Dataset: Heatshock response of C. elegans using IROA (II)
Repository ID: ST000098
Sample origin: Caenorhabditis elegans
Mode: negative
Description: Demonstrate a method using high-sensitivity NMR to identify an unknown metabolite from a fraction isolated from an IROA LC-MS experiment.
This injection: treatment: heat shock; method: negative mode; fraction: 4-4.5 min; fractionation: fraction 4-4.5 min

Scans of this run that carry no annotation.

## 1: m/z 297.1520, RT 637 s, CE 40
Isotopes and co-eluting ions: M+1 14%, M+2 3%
59.0136; 6
61.9881; 3
69.0159; 3
70.0045; 4
74.0240; 4
78.0920; 3
89.0246; 5
96.9608; 5
112.9857; 5
183.0111; 8
184.0186; 4
188.1245; 3
216.0081; 4
297.1520; 100

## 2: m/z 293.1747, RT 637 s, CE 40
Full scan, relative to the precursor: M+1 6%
57.9753; 100
61.9883; 7
68.9957; 7
89.0244; 6
96.9606; 27
112.9856; 6
130.9835; 8
136.0889; 34
192.1148; 20
193.1589; 90
194.1622; 10
221.1526; 6
236.1031; 6
249.1851; 6

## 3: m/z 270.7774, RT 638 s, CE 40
126.9047; 100
268.7782; 6
270.7770; 30

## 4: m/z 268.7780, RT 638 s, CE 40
126.9047; 100
268.7780; 22

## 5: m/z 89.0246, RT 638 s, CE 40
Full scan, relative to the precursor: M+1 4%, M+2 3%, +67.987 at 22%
71.0138; 3
74.6682; 3
89.0246; 100

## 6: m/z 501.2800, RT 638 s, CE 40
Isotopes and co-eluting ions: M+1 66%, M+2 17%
59.0133; 30
68.9956; 9
78.9590; 89
112.9857; 17
140.0114; 38
152.9953; 10
156.0053; 16
214.0478; 9
297.2957; 27
298.3048; 66
299.3076; 100
303.2320; 78
304.2355; 98
305.2391; 54

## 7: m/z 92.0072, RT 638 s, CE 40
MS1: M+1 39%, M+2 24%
54.7153; 76
64.3641; 86
65.0146; 100

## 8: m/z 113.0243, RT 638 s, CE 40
68.9955; 100
84.9908; 3

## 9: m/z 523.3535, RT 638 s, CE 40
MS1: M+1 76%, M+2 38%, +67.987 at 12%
61.0205; 28
68.9958; 8
78.9591; 100
112.9859; 35
142.0181; 29
152.9953; 50
156.0056; 28
219.0655; 13
320.2896; 34
321.2907; 56
322.2952; 83
323.2995; 36
361.6912; 9
441.3008; 8

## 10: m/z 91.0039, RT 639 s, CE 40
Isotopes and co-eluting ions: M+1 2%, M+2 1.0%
50.7445; 12
57.6205; 11
61.4581; 11
75.8207; 11
77.0672; 12
83.3928; 14
89.0247; 100

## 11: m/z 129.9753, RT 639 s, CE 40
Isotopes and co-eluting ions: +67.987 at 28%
61.9880; 100
85.0297; 2
87.0451; 8
99.9263; 2
102.0467; 5
128.0349; 2

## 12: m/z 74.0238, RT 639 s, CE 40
55.0096; 1
56.0130; 5
71.0050; 1
72.0082; 1
72.0170; 8
74.0238; 100

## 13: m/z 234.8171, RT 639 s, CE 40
73.0292; 4
103.9203; 5
126.9046; 100
143.0954; 3
196.2094; 4
233.1542; 45
234.8175; 38

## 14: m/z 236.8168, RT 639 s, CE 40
70.0541; 4
74.0239; 5
87.9257; 5
103.0226; 6
121.0291; 6
126.9047; 100
160.1913; 6
234.8186; 14
236.8160; 55

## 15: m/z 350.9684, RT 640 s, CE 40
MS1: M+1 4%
61.9882; 25
68.9954; 7
74.0805; 5
78.9591; 7
96.9607; 49
112.9853; 6
118.9920; 59
148.9561; 6
151.0068; 5
168.9889; 13
179.0440; 6
184.9837; 100
240.1730; 5
261.1266; 6

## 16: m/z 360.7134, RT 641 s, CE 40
61.9881; 2
68.9956; 2
112.9853; 4
126.9047; 100
360.7138; 21

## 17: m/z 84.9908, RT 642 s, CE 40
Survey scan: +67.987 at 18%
82.9541; 32
83.0253; 46
84.9908; 100

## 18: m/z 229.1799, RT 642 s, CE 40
59.0135; 26
61.9882; 3
68.9955; 23
87.0090; 2
99.0092; 2
112.9856; 100
182.9876; 4
193.1523; 2

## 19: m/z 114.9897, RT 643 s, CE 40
68.9955; 100
69.9988; 3
84.9909; 3
99.9263; 3
112.9856; 6

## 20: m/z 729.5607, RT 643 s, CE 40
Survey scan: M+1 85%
78.9590; 57
96.9701; 3
122.0010; 2
140.0115; 33
152.9954; 6
156.0054; 3
196.0377; 2
267.2320; 15
269.2476; 6
279.2319; 39
280.2355; 36
281.2473; 100
282.2511; 53
283.2558; 17

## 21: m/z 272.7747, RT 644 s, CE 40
59.0136; 2
126.9047; 100
270.7774; 23
272.7746; 19

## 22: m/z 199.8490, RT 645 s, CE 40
57.9753; 100
59.0136; 5
61.9882; 5
89.0248; 3
103.9769; 5
139.1123; 8
199.8487; 4

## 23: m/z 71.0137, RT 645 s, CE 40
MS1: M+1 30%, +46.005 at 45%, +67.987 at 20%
53.0029; 3
54.0063; 1
68.9952; 6
71.0137; 100

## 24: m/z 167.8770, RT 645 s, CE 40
57.0341; 5
68.9954; 10
71.0143; 5
71.0500; 6
97.0665; 12
98.0613; 5
99.0088; 6
101.0376; 5
101.9612; 5
124.0397; 6
125.0969; 10
149.0509; 6
153.0061; 12
167.8771; 100

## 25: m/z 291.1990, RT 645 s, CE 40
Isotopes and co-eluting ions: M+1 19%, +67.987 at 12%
57.9753; 47
61.9881; 3
79.9574; 100
80.9652; 4
96.9607; 5
112.9858; 6
126.1313; 3
136.0883; 5
192.1156; 5
193.1592; 23
199.9424; 3
221.1537; 7
249.1872; 3
291.1990; 68

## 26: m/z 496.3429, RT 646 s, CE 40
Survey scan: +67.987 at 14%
78.9590; 29
141.0148; 2
142.0184; 12
152.9955; 3
156.0059; 3
200.0511; 3
201.0545; 3
219.0640; 3
293.2801; 19
294.2827; 52
295.2860; 100
296.2898; 97
297.2949; 38
298.3042; 6

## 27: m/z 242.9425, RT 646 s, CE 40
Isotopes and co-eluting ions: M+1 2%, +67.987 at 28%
59.0135; 16
118.9657; 6
146.9607; 100
147.9640; 2
174.9556; 22
225.1475; 2

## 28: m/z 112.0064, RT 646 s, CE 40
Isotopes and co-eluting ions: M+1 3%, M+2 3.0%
68.9955; 100
84.9908; 3

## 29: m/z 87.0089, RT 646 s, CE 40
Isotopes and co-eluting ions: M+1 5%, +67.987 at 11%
65.1399; 13
78.1189; 15
87.0091; 100

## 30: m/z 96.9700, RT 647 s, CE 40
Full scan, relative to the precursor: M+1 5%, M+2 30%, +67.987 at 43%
69.0346; 2
78.9591; 100
96.9699; 21

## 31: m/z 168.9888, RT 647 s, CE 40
57.9756; 69
66.0364; 43
71.0501; 58
78.9587; 73
85.0300; 61
95.0509; 58
97.0662; 92
100.9614; 55
125.0606; 100
125.0971; 72
153.0064; 71

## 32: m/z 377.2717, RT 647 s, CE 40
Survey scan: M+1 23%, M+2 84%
61.9882; 28
68.9957; 7
78.9590; 12
96.9605; 10
112.9855; 12
146.9608; 38
162.0904; 5
174.9553; 100
289.0486; 6
311.1666; 11

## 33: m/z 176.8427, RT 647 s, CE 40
64.9409; 1
72.9445; 1
118.9659; 17
146.9608; 33
147.9644; 1
176.8427; 100

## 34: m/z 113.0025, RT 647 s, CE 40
68.9955; 100
84.9908; 3

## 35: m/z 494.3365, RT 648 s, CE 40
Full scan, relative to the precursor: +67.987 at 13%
78.9590; 29
112.9857; 5
142.0179; 9
152.9951; 4
218.0607; 5
291.2730; 8
292.2758; 32
293.2792; 65
294.2823; 100
295.2867; 65
296.2641; 7
296.2923; 26
297.2692; 5
297.2948; 6

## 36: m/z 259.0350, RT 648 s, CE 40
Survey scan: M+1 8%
59.0137; 10
70.0188; 8
87.0095; 10
90.9330; 9
102.9496; 15
126.9044; 100
127.0543; 9
171.0446; 12
201.8463; 10
259.0342; 97

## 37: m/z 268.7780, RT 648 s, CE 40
126.9047; 100
268.7782; 21

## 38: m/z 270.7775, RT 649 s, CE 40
126.9047; 100
268.7778; 5
270.7771; 28

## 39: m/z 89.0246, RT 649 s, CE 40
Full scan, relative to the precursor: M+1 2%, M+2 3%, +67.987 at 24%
57.1032; 3
70.4746; 3
74.3144; 3
78.1294; 3
82.0048; 3
89.0246; 100

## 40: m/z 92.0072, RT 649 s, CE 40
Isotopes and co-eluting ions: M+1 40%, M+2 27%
51.9926; 79
64.1050; 77
64.3124; 81
67.1478; 83
69.7341; 75
72.4983; 95
75.2910; 100

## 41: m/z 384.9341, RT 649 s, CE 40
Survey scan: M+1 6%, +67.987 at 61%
61.9882; 11
68.9956; 5
89.0248; 4
96.9606; 3
112.9857; 100
150.9843; 2
158.9537; 2
240.2053; 2
267.0485; 2

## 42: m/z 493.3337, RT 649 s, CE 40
78.9590; 33
112.9856; 7
142.0182; 7
152.9953; 9
290.2701; 6
291.2719; 18
292.2757; 51
293.2791; 100
294.2825; 73
295.2612; 9
295.2892; 32
296.2658; 11
296.2953; 15
297.2701; 7

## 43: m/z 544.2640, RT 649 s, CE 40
78.9591; 18
112.9858; 2
140.0114; 3
152.9951; 3
156.0058; 3
196.0372; 3
214.0477; 5
279.2321; 100
280.2353; 76
281.2402; 25

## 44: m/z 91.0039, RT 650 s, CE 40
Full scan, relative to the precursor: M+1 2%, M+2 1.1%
75.4842; 14
89.0247; 100

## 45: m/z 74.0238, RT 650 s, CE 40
56.0129; 6
59.0060; 1
72.0081; 1
72.0170; 7
74.0238; 100

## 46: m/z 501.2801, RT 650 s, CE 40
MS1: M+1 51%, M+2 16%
59.0136; 19
78.9591; 70
140.0110; 21
142.0184; 11
156.0051; 6
196.0376; 12
214.0478; 16
297.2932; 100
298.3047; 66
299.3084; 78
303.2333; 21
304.2357; 28
305.2450; 23
306.2490; 6

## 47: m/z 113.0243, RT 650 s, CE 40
68.9955; 100
84.9907; 2

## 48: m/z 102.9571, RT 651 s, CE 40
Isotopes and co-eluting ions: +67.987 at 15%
52.9181; 3
57.0342; 7
58.0288; 4
59.0136; 4
61.9882; 23
74.0240; 4
99.9262; 44
100.9613; 100

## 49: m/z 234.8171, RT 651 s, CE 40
73.0296; 4
96.9704; 5
103.9207; 8
123.0819; 4
126.9048; 100
127.0135; 3
179.8116; 4
179.9206; 3
194.1474; 3
212.1759; 4
232.7751; 4
233.1538; 54
234.8178; 37

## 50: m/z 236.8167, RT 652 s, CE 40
81.0344; 4
84.8765; 4
87.8641; 4
103.9204; 7
121.0294; 8
126.9048; 100
176.2242; 5
210.2053; 4
234.8173; 5
236.8166; 40

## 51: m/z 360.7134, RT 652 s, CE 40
61.9882; 3
112.9859; 3
126.9047; 100
258.0376; 2
327.1079; 2
328.9731; 2
360.7131; 22

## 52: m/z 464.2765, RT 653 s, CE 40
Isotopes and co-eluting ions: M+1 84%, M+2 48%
68.9956; 4
78.9591; 19
112.9854; 2
140.0111; 8
152.9953; 13
196.0372; 2
246.0409; 2
267.2321; 100
268.2064; 3
268.2354; 89
269.2384; 19

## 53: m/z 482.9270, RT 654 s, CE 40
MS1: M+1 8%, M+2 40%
68.9957; 17
78.9590; 54
112.9858; 23
200.9535; 34
280.2761; 20
281.2422; 38
281.2792; 49
282.2475; 36
282.2830; 100
283.2529; 37
283.2861; 50
284.2569; 36
284.2902; 21
285.2625; 15

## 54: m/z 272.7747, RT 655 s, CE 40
126.9047; 100
270.7768; 20
272.7748; 21

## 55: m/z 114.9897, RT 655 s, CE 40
68.9955; 100
69.9989; 3
84.9908; 3
99.9263; 3
112.9857; 5
113.0028; 2

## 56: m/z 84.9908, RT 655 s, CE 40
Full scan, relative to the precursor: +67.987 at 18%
58.9059; 20
82.9543; 28
83.0252; 38
84.9909; 100

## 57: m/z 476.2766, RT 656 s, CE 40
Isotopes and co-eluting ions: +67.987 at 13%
68.9957; 2
78.9590; 29
112.9854; 7
140.0114; 9
152.9953; 3
156.0054; 12
196.0379; 9
214.0480; 9
279.2320; 85
280.2352; 66
281.2474; 100

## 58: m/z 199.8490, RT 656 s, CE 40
57.9753; 100
59.0134; 4
61.9882; 3
112.9857; 3
134.9627; 6
139.1126; 7
199.8485; 5

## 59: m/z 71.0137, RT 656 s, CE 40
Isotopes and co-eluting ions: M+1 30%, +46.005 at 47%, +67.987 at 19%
53.0030; 3
54.0063; 1
68.9951; 6
68.9987; 1
71.0137; 100

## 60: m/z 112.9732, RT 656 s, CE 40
68.9955; 100
84.9908; 3

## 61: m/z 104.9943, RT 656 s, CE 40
50.1647; 13
51.1693; 12
53.8430; 12
57.6927; 15
74.4174; 15
99.9264; 94
100.9267; 14
104.9942; 100

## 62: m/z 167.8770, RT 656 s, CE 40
57.9755; 8
68.9955; 13
97.0298; 7
97.0665; 11
111.0458; 7
125.0605; 7
125.0969; 22
153.0063; 10
164.9713; 6
167.8772; 100

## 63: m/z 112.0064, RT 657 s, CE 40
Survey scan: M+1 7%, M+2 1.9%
68.9955; 100
84.9909; 3

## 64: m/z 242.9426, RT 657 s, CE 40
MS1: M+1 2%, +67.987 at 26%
59.0134; 25
118.9657; 8
128.9350; 2
146.9607; 100
174.9555; 22

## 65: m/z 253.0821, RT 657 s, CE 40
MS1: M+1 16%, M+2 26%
66.9669; 1
68.9955; 3
75.8959; 1
112.9858; 5
160.8723; 2
178.0874; 1
206.0814; 2
221.0574; 1
236.0790; 2
253.0822; 100

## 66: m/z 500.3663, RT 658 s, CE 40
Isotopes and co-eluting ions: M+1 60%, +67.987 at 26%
68.9959; 3
78.9590; 40
112.9857; 3
142.0180; 8
156.0050; 10
219.0635; 4
296.2920; 13
297.3006; 67
298.2708; 3
298.3046; 79
299.3080; 100
303.2312; 4
304.2356; 4
305.2466; 15

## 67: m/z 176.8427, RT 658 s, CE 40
69.9684; 1
118.9660; 14
146.9609; 29
147.9647; 1
176.8428; 100

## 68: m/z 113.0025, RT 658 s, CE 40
68.9955; 100
84.9911; 3
113.0028; 3

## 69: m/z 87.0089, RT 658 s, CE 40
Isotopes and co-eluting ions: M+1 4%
57.9113; 11
61.3345; 11
87.0087; 100

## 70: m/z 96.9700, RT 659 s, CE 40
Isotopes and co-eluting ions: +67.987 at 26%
77.9655; 2
78.9591; 100
96.9700; 24

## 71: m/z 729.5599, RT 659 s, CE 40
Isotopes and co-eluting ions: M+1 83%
78.9591; 64
140.0115; 36
152.9953; 6
156.0055; 2
196.0371; 6
267.2325; 22
268.2366; 3
269.2470; 5
279.2318; 44
280.2355; 43
281.2476; 100
282.2511; 57
283.2549; 21
465.3153; 3

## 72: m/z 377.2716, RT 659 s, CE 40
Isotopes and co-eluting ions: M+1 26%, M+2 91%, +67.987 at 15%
61.9881; 10
70.0269; 4
78.9593; 9
96.9606; 6
112.9857; 7
146.9606; 24
174.9557; 39
183.0118; 5
203.7872; 4
309.1729; 8
311.1674; 100
345.8432; 5

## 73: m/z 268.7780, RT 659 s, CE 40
126.9047; 100
268.7781; 21

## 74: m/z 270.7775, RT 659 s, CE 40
126.9047; 100
268.7782; 8
270.7772; 29

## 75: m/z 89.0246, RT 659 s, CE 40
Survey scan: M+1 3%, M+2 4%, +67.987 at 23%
57.6314; 3
62.7164; 3
75.1782; 3
81.5594; 4
89.0247; 100

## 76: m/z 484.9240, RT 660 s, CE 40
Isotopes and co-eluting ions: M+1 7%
78.9591; 25
134.9628; 26
134.9871; 37
136.9598; 22
142.0181; 10
156.0059; 9
200.9541; 29
202.9513; 30
281.2790; 14
282.2821; 52
283.2542; 13
283.2853; 86
284.2574; 10
284.2887; 100

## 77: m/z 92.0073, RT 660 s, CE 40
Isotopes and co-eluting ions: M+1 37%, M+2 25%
59.0714; 94
60.1532; 100
74.6394; 92

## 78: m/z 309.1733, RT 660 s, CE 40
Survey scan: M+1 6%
79.9574; 4
96.9605; 100
98.9564; 4
122.9754; 4
146.0818; 5
146.9608; 8
165.9783; 4
174.9560; 8
183.0115; 27
309.1733; 50

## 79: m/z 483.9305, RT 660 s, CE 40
68.9957; 8
78.9589; 20
134.9628; 47
134.9871; 48
136.9597; 22
142.0182; 8
200.9541; 61
202.9511; 26
281.2788; 25
282.2481; 11
282.2818; 68
283.2533; 15
283.2852; 100
284.2889; 45

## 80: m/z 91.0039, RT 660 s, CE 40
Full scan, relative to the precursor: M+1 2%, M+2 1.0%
55.6548; 9
57.2628; 10
82.7848; 12
88.3168; 12
89.0247; 100

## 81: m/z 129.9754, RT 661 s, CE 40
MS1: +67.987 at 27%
59.0137; 2
61.9880; 100
85.0297; 3
85.0660; 3
87.0453; 10
88.0405; 2
102.0466; 4
128.0349; 3

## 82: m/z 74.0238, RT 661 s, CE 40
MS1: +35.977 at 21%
56.0129; 6
72.0080; 1
72.0170; 9
74.0238; 100

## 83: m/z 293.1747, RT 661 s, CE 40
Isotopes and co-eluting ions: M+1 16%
57.9753; 95
60.9140; 5
79.9574; 21
96.9607; 20
136.0890; 26
192.1148; 29
193.1592; 100
194.1617; 7
199.8739; 5
220.1456; 9
221.1533; 7
236.1048; 5
249.1857; 9
291.2000; 21

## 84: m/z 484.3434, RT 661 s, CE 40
78.9590; 26
134.9626; 24
134.9872; 22
136.9594; 10
142.0180; 11
200.9541; 39
202.9513; 18
219.0637; 7
281.2778; 26
282.2820; 67
283.2534; 15
283.2851; 100
284.2574; 11
284.2887; 97

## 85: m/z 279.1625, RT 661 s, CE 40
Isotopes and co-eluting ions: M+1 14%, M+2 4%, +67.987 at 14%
61.9881; 5
62.0873; 2
73.0297; 3
73.0479; 3
78.9591; 6
94.8896; 3
96.9606; 100
134.0471; 5
236.8156; 4
279.1628; 49

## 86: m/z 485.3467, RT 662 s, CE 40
78.9589; 23
142.0180; 9
156.0058; 5
201.0542; 5
202.9509; 12
219.0652; 5
281.2770; 9
282.2492; 5
282.2822; 48
283.2543; 13
283.2852; 85
284.2578; 9
284.2887; 100
285.2610; 10

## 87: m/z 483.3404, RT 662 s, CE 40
78.9591; 22
134.9626; 15
134.9872; 12
200.9539; 34
202.9512; 16
280.2761; 15
281.2453; 8
281.2783; 41
282.2503; 9
282.2820; 100
283.2539; 20
283.2848; 97
284.2572; 14
284.2889; 44

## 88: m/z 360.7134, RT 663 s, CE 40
61.9882; 3
126.9047; 100
360.7131; 18

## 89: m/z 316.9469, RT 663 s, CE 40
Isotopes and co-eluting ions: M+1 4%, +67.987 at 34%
112.9856; 100
113.9886; 2

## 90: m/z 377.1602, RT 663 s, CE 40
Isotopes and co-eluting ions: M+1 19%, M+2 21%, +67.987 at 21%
61.9882; 2
96.9605; 44
174.9552; 8
309.1732; 100
310.1770; 15
311.1681; 21

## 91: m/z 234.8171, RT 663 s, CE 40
61.0344; 3
73.0293; 5
73.0482; 3
91.0292; 3
103.9205; 4
126.9047; 100
233.1534; 42
234.8177; 34
